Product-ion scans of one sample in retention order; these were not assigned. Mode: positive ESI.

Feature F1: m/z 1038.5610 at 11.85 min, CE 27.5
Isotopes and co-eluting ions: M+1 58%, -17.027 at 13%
abundant at m/z 91.9508, 146.9824, 651.5336, 775.5270, 834.6014.
less abundant at m/z 86.0967, 368.7065, 599.7618.
low abundance at m/z 137.9600, 346.9904, 347.2779, 521.3745, 710.6611, 715.4872.

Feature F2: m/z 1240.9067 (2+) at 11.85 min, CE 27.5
abundant at m/z 651.5359, 775.5280, 834.5986.
less abundant at m/z 416.1492, 626.5180, 629.5554, 652.5378, 675.5256, 776.5434, 835.6051, 988.8309.
low abundance at m/z 224.2434, 452.6228, 453.1044.

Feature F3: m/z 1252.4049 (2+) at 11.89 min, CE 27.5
abundant at m/z 651.5342, 652.5452, 675.5378, 775.5244, 834.6045, 835.6117, 2401.8457.
less abundant at m/z 172.3922, 179.5681, 202.8014, 379.2032, 401.3088, 799.5338.

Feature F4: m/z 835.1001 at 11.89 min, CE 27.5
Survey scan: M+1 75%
abundant at m/z 146.9823, 651.5345.
less abundant at m/z 86.0967, 629.5535.
low abundance at m/z 67.0547, 71.0858, 81.0703, 85.1015, 91.9527, 95.0859, 184.0742, 491.2515, 652.5385, 775.5278.

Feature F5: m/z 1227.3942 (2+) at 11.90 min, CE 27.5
abundant at m/z 625.5230, 651.5354, 711.6505, 788.5367, 791.9512, 834.6018, 888.1760.
less abundant at m/z 210.1320, 210.1555, 299.3417, 331.2508.

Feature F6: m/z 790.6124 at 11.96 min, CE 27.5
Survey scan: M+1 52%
abundant at m/z 184.0740.
low abundance at m/z 73.0374, 76.0171, 86.0967, 91.9491, 149.8718, 185.0775, 186.0789, 214.1490, 264.2996, 388.6830, 401.1121, 586.3196.

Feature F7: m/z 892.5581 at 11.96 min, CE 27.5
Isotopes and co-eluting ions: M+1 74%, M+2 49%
abundant at m/z 146.9825, 651.5333, 775.5209.
less abundant at m/z 86.0967, 91.9483, 91.9546, 629.5487.
low abundance at m/z 193.7811, 213.7579, 463.1039, 517.1309, 834.6060.

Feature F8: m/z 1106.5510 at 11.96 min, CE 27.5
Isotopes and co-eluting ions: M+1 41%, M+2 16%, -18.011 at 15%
abundant at m/z 91.9502, 146.9821, 651.5399, 775.5184, 834.5923.
less abundant at m/z 86.0968, 175.1325, 557.9221, 622.1375, 634.3082, 652.4311, 655.2689, 840.7745, 1089.6649.

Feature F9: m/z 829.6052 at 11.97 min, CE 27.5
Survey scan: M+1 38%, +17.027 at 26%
abundant at m/z 91.9519.
less abundant at m/z 65.0805, 81.9532, 432.1676, 462.3127, 534.0284, 788.2653.
low abundance at m/z 58.9807, 68.9887, 124.8905.

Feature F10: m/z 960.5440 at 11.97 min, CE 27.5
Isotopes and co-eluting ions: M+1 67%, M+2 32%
abundant at m/z 91.9503, 146.9827, 651.5302.
less abundant at m/z 113.9254, 183.8013, 392.1979, 433.2888, 835.9427.

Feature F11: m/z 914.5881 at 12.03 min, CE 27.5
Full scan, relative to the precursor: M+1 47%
abundant at m/z 91.9519, 146.9824, 663.5352.
less abundant at m/z 86.0969, 787.5269.
low abundance at m/z 91.0188, 351.7324, 425.4656, 704.1997, 720.9242.

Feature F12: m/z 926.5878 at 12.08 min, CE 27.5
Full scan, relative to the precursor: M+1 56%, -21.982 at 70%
abundant at m/z 675.5336.
less abundant at m/z 86.0966, 91.9527, 146.9824, 799.5208.
low abundance at m/z 71.0735, 212.1447, 271.1172, 390.3120, 484.7459, 613.4840, 653.5508.

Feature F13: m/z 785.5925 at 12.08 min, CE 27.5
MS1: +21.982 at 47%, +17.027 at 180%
abundant at m/z 184.0739.
less abundant at m/z 91.9510.
low abundance at m/z 185.0773, 438.3986.

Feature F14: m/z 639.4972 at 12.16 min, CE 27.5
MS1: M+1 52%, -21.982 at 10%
abundant at m/z 639.4948.
less abundant at m/z 57.0703, 91.9485, 91.9544, 258.8376, 411.4333.

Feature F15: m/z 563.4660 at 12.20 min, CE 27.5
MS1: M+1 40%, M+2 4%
abundant at m/z 91.9523, 563.4667.
less abundant at m/z 57.0341, 68.0948, 111.0528, 348.3933, 352.7624, 522.0689.

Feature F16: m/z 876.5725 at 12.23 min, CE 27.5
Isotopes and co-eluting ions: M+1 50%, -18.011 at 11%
abundant at m/z 146.9820, 625.5165, 749.5178.
less abundant at m/z 86.0966, 91.9526, 603.5301, 719.7821, 808.5812.
low abundance at m/z 69.0339, 673.7425.

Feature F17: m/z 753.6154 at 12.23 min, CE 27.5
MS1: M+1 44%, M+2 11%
abundant at m/z 184.0740.
low abundance at m/z 64.0328, 86.0968, 91.9508, 185.1282, 211.9030, 240.2415, 280.2832, 378.9673, 519.7386, 526.5456, 710.4670.

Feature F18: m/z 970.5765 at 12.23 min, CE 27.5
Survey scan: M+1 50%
abundant at m/z 91.9491, 91.9547, 146.9821, 651.5325, 775.5237.
less abundant at m/z 86.0966, 103.9705, 197.8010, 233.1232, 311.1486, 629.5472, 651.8342, 770.5175.

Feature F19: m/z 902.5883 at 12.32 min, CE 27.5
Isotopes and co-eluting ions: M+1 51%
abundant at m/z 146.9822, 651.5333.
less abundant at m/z 86.0969, 91.9495, 629.5466, 775.5275.
low abundance at m/z 166.0206, 234.7540, 313.1901, 495.8949, 521.3264, 655.5720, 766.2919, 854.9216.

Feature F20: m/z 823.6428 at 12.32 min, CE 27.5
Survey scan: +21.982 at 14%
abundant at m/z 184.0740.
less abundant at m/z 146.9821.
low abundance at m/z 86.0967, 91.9494, 104.1075, 185.0774, 237.9892, 359.0607, 618.5534, 640.5366, 764.5334.

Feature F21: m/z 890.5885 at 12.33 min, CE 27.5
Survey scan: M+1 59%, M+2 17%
abundant at m/z 91.9525, 146.9826, 639.5306.
less abundant at m/z 86.0964, 184.0744, 196.9395, 353.1755, 514.6613, 617.5493, 763.5229, 822.5375, 888.5341.
low abundance at m/z 71.0927, 463.4146.

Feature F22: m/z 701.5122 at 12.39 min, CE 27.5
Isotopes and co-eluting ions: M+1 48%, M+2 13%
abundant at m/z 701.5163.
low abundance at m/z 91.9494, 235.0408, 278.2021, 321.1483, 401.9328.

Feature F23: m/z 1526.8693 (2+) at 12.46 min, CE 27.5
abundant at m/z 1197.8000.
less abundant at m/z 1508.8544, 1526.8682.
low abundance at m/z 352.0629, 373.6055, 443.0295, 636.7403, 854.6496, 923.7362, 1274.6890, 1305.7921.

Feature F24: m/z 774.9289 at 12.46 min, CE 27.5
abundant at m/z 184.0741.
less abundant at m/z 352.0626.
low abundance at m/z 86.0969, 91.9514, 120.9669, 124.1467, 164.0089, 185.0773, 307.3026, 697.6486, 707.6473.

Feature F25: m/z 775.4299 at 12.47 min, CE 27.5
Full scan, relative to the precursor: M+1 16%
abundant at m/z 184.0738, 352.0636.
less abundant at m/z 91.9519, 146.9826, 185.0781.
low abundance at m/z 120.9664, 288.7255, 313.2739, 353.2787.

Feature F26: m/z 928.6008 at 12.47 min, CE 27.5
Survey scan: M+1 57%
abundant at m/z 146.9821, 677.5515.
less abundant at m/z 86.0967, 91.9475, 91.9535, 655.5630, 801.5386, 860.6107.
low abundance at m/z 124.9702, 204.0454, 206.1158, 209.1239, 342.0465, 806.3943.

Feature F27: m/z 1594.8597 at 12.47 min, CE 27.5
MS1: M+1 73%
abundant at m/z 1197.8059.
less abundant at m/z 125.3953, 160.4813, 219.9476, 241.5713, 256.5284, 285.8496, 332.6325, 335.5979, 352.0626, 642.6190, 1016.7040.

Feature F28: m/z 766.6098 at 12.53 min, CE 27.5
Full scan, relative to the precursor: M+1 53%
abundant at m/z 184.0741.
low abundance at m/z 66.9001, 86.0967, 91.9483, 91.9545, 239.2446, 405.2301, 451.4111.

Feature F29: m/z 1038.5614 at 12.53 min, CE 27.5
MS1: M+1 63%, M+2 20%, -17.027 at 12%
abundant at m/z 91.9532, 651.5407.
less abundant at m/z 76.0079, 86.0966, 146.9825, 342.8294, 556.0378, 775.5210, 834.5952.

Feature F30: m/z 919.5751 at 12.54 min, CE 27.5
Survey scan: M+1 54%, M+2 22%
abundant at m/z 91.9521, 651.5354.
less abundant at m/z 86.0968, 146.9825, 651.2811, 775.5194, 834.5911.
low abundance at m/z 125.8385, 147.0795.

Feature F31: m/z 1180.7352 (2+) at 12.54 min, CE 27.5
abundant at m/z 651.5374, 1197.8087.
less abundant at m/z 184.0735, 198.6576, 416.1631, 569.4475, 652.5399, 775.5379, 834.6010, 932.9403, 1198.8060, 1247.7778, 2065.0452.
low abundance at m/z 180.9146.

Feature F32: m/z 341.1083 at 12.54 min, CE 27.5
abundant at m/z 299.0625.
less abundant at m/z 91.9527.
low abundance at m/z 111.0174, 150.9520, 244.9321, 252.8039.

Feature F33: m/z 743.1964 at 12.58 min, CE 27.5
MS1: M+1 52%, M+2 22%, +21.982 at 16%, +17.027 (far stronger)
abundant at m/z 91.9516, 167.0555, 184.0741, 681.5023.
less abundant at m/z 152.9432, 285.9727, 359.0277, 431.7062, 499.3920, 540.4090.

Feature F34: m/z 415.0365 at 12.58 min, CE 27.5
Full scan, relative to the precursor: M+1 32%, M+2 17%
abundant at m/z 91.0577, 91.9520, 175.8013, 205.2284, 344.9765, 378.1249.

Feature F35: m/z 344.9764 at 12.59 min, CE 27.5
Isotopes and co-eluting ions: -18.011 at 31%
abundant at m/z 58.7135, 78.8539, 84.3449, 85.6690, 87.6959, 91.9532, 112.2831, 137.7960, 162.2816, 167.8034.

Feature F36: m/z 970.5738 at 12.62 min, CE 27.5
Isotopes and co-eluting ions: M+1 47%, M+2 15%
abundant at m/z 651.5345.
less abundant at m/z 86.0967, 91.9505, 146.9821, 775.5266, 834.5980.
low abundance at m/z 128.8565, 343.9698, 629.5514, 880.9422.

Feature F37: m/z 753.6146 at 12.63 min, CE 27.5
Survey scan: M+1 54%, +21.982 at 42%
abundant at m/z 184.0739.
low abundance at m/z 86.0969, 91.9498, 119.9839, 228.2125, 313.9352, 376.8909, 536.8015, 582.0012, 648.9664.

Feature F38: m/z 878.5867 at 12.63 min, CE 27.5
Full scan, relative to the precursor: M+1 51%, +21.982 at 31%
abundant at m/z 91.9536, 146.9818, 627.5313.
less abundant at m/z 86.0966, 91.9475, 605.5533, 640.8745, 733.5869, 741.5212, 751.5257, 828.9891.

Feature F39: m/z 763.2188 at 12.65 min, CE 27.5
abundant at m/z 184.0740.
low abundance at m/z 86.0967, 125.0004, 185.0775.

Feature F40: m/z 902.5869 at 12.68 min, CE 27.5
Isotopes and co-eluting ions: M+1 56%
abundant at m/z 146.9823, 651.5340.
less abundant at m/z 86.0967, 775.5280, 834.6013.
low abundance at m/z 91.9500, 202.9231, 341.3060, 351.3723, 381.4331, 528.3479, 629.5505, 651.4244, 860.6400.

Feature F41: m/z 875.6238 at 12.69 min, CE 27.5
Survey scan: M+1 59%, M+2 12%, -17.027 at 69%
abundant at m/z 91.9502, 624.5724.
less abundant at m/z 531.2567, 550.8651, 590.8074, 677.9412, 748.5608, 807.6362.

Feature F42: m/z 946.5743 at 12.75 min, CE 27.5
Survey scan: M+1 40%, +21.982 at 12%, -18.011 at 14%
abundant at m/z 91.9526, 146.9823, 627.5283, 810.5907.
less abundant at m/z 86.0968, 280.8227, 385.9816, 605.5517, 751.5319, 929.7580.

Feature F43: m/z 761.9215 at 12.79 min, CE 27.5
abundant at m/z 184.0740.
low abundance at m/z 86.0968, 91.9497, 125.0007, 168.1780, 185.0772, 186.0785, 352.0622, 390.3492.

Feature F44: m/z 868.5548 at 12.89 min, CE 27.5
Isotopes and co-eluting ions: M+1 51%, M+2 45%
abundant at m/z 146.9823, 627.5351.
less abundant at m/z 86.0968, 605.5538, 751.5261, 810.5943.
low abundance at m/z 91.9499, 119.9607, 133.0252, 232.8849, 283.9457, 309.1399, 828.2870, 839.4532.

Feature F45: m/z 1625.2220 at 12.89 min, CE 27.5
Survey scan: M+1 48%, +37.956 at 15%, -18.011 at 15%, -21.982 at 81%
abundant at m/z 146.9816, 627.5355, 653.5536.
less abundant at m/z 223.8570, 582.1078, 628.5317, 751.5261, 777.5367, 798.7804, 810.6054, 811.6026, 837.6398, 1056.6868, 1296.7058.

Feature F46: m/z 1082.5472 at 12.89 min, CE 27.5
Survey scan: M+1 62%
abundant at m/z 146.9823, 627.5311, 751.5223, 810.6066.
less abundant at m/z 86.0968, 91.9534, 605.5517, 617.9294.
low abundance at m/z 151.8474, 540.6837.

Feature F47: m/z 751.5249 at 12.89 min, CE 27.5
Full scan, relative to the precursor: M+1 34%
abundant at m/z 146.9821.
less abundant at m/z 91.9502, 627.5292.
low abundance at m/z 70.8959, 71.8829, 152.9485, 454.5308, 605.5551, 613.9030, 712.4067.

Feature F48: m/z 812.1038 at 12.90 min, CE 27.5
abundant at m/z 184.0740.
less abundant at m/z 146.9823.
low abundance at m/z 86.0967, 87.1001, 91.9534, 95.0860, 104.1074, 125.0004, 147.9856, 606.5546, 627.5290, 628.5376, 629.5383, 752.5316.

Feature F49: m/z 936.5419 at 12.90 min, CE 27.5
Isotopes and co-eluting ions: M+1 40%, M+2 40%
abundant at m/z 146.9819.
less abundant at m/z 86.0966, 91.9493, 91.9552, 92.0145, 118.0295, 280.9116, 413.4108, 426.3738, 627.5303, 751.5240, 810.6017.

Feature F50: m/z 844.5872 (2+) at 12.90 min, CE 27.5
abundant at m/z 120.6144, 128.5321, 146.9814, 185.9645, 228.4580, 510.8147, 514.7297, 1421.5176, 1473.6915.
less abundant at m/z 116.1441, 160.3557.

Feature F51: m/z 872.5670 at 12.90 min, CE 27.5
abundant at m/z 91.9520.
less abundant at m/z 86.0965, 110.0797, 146.9823, 309.2791, 351.1353, 469.3442, 504.3446, 506.3615, 524.1013, 588.2969, 689.5494, 819.5989, 866.2666.

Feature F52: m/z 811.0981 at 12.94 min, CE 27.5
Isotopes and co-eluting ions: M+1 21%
abundant at m/z 146.9823.
less abundant at m/z 86.0967, 605.5522, 627.5339.
low abundance at m/z 57.0706, 81.0704, 83.0861, 91.9494, 95.0862, 97.1018, 184.0740, 265.2542, 467.2556, 751.5264.

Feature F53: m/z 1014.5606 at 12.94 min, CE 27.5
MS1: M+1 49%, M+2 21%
abundant at m/z 146.9824, 627.5344, 751.5264, 810.6025.
less abundant at m/z 86.0969, 91.9535, 605.5481.
low abundance at m/z 90.0658, 233.0302, 244.2631, 250.7359, 522.9961.

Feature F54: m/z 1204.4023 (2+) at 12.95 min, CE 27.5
abundant at m/z 627.5344, 751.5271, 810.6008.
less abundant at m/z 605.5525, 628.5371, 752.5295, 811.6047.
low abundance at m/z 198.0892, 467.2548, 526.3331, 606.5553, 627.4270, 627.6408, 1600.2588.

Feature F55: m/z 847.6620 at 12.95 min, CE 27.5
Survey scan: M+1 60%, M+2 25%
abundant at m/z 91.9504, 184.0739.
less abundant at m/z 142.9517.
low abundance at m/z 93.0880, 102.1018, 324.7256.

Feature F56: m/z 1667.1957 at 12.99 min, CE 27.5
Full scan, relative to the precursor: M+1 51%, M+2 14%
abundant at m/z 146.9822, 627.5347, 751.5285, 810.6053.
less abundant at m/z 605.5498, 628.5384, 752.5327, 811.6021.
low abundance at m/z 198.0890, 606.5556, 818.0008, 1037.5238, 1091.5769, 1477.2561.

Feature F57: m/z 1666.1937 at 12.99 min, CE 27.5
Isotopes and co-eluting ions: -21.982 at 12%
abundant at m/z 146.9823, 627.5338, 751.5291, 810.6019.
less abundant at m/z 605.5469.
low abundance at m/z 167.6985, 169.1102, 297.9613, 563.9072, 681.6961.

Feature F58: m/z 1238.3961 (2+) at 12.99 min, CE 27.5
abundant at m/z 627.5336, 751.5280, 810.6010.
less abundant at m/z 605.5547, 628.5405, 752.5407, 811.6052.
low abundance at m/z 521.5501, 594.9514, 844.6497, 1325.7930, 1387.6179, 1412.6927, 2337.2366.

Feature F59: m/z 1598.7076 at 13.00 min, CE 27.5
abundant at m/z 146.9822, 627.5344, 751.5269, 810.6010.
less abundant at m/z 605.5522.
low abundance at m/z 184.0734, 188.0079, 198.0895, 467.2539, 606.5565, 628.5406, 751.3876, 752.5275, 811.6082.

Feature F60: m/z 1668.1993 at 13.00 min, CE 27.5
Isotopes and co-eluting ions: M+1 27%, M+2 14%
abundant at m/z 146.9822, 627.5355, 628.5363, 751.5325, 752.5345, 810.6065, 811.6063.
less abundant at m/z 605.5565, 606.5571, 629.5422, 812.6089, 1087.9850.
low abundance at m/z 415.2046, 772.6738.

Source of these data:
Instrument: Thermo Q Exactive Orbitrap
Run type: pooled QC
Sample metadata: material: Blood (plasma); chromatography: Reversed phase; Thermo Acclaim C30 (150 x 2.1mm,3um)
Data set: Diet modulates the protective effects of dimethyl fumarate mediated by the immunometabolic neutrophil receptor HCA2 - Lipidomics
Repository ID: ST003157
